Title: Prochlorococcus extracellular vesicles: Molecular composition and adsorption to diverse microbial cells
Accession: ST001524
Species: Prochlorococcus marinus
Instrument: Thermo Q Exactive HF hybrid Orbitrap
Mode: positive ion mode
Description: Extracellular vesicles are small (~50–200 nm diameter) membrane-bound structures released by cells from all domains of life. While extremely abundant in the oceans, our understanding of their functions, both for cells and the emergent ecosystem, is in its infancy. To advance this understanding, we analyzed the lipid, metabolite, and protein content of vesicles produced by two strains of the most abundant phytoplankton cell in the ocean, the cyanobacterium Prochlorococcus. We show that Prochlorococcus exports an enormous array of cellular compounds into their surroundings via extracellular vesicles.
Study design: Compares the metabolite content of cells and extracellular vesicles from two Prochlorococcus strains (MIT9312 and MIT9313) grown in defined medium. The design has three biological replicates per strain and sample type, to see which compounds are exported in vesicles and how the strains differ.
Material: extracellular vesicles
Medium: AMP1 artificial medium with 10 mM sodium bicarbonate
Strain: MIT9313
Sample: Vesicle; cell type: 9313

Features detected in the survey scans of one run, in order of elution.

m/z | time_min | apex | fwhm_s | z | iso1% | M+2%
294.855 | 24.50 | 1.7e5 | 14 | - | - | -
217.946 | 24.50 | 1.4e5 | 19 | - | - | -
139.978 | 24.50 | 8.4e4 | 15 | - | - | -
262.874 | 24.50 | 8.2e4 | 9 | - | - | -
239.895 | 24.50 | 5.8e4 | 12 | - | - | -
239.928 | 24.52 | 3.4e5 | 20 | - | - | -
128.118 | 24.52 | 1.6e5 | 6 | - | - | -
153.958 | 24.52 | 1.5e5 | 19 | - | - | -
255.905 | 24.52 | 7.7e4 | 5 | - | - | -
278.848 | 24.52 | 6.9e4 | 5 | - | - | -
241.926 | 24.53 | 9.3e4 | 14 | - | - | -
219.944 | 24.53 | 4.9e4 | 25 | - | - | -
356.818 | 24.53 | 4.9e4 | 21 | - | - | -
402.817 | 24.55 | 6.0e4 | 21 | - | - | -
96.958 | 24.55 | 5.7e4 | 28 | - | - | -
346.890 | 24.58 | 5.3e4 | 20 | - | - | -
139.072 | 24.58 | 4.5e4 | 10 | - | - | -
194.093 | 24.58 | 3.8e4 | 8 | - | - | -
118.062 | 24.58 | 3.7e4 | 18 | - | - | -
251.949 | 24.66 | 3.9e4 | 21 | - | - | -
420.822 | 24.67 | 5.8e4 | 18 | - | - | -
386.843 | 24.71 | 4.3e4 | 12 | - | - | -
380.836 | 24.72 | 7.7e4 | 26 | - | - | -
165.071 | 24.75 | 3.5e5 | 24 | - | - | -
163.075 | 24.75 | 4.7e4 | 25 | - | - | -
160.133 | 24.77 | 4.4e4 | 10 | - | - | -
320.904 | 24.80 | 4.1e4 | 15 | - | - | -
202.180 | 24.80 | 3.9e4 | 12 | - | - | -
159.067 | 24.82 | 4.0e4 | 21 | - | - | -
271.283 | 24.82 | 3.6e4 | 6 | - | - | -
124.076 | 24.83 | 4.0e4 | 9 | - | - | -
117.103 | 24.83 | 3.8e4 | 9 | - | - | -
101.108 | 24.83 | 3.7e4 | 12 | - | - | -
205.011 | 24.85 | 4.9e4 | 15 | - | - | -
107.061 | 24.85 | 4.3e4 | 21 | - | - | -
172.072 | 24.85 | 3.7e4 | 10 | - | - | -
146.118 | 24.87 | 3.6e4 | 10 | - | - | -
540.767 | 24.88 | 4.3e4 | 14 | - | - | -
86.084 | 24.90 | 4.9e4 | 11 | - | - | -
158.027 | 24.92 | 4.3e4 | 11 | - | - | -
181.052 | 24.92 | 4.1e4 | 7 | - | - | -
